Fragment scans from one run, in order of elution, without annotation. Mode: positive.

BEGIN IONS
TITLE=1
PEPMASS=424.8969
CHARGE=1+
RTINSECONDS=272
76.0762 4
80.9480 17
90.9766 100
220.9343 54
265.2515 5
288.9211 35
301.7321 4
END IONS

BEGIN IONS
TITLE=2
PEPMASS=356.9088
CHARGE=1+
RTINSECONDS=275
54.0011 2
80.9478 8
90.9766 100
105.0504 3
220.9345 51
221.9381 3
270.2390 2
288.9222 21
END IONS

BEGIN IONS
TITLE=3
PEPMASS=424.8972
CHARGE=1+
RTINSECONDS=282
52.9093 2
76.9569 4
80.9480 9
90.9765 100
141.9538 3
220.9341 67
236.1434 4
288.9218 33
END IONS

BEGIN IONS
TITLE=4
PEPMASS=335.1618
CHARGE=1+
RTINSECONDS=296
79.0958 5
80.9479 12
81.9468 5
90.9766 14
113.0281 5
206.0876 7
335.1607 100
END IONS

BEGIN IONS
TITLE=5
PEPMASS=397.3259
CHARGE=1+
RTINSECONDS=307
57.0705 4
80.9480 7
85.1012 4
89.0599 14
90.9768 14
113.0284 3
133.0861 4
140.1140 4
185.7846 3
206.8266 3
239.1494 5
275.7490 3
357.1465 6
379.3136 100
380.3157 27
397.3270 24
END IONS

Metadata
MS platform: Q Exactive
Study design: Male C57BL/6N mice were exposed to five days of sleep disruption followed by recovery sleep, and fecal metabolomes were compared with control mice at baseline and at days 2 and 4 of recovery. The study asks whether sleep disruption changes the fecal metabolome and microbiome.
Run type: blank
Method: C18 UHPLC, Q Exactive, positive mode
Project: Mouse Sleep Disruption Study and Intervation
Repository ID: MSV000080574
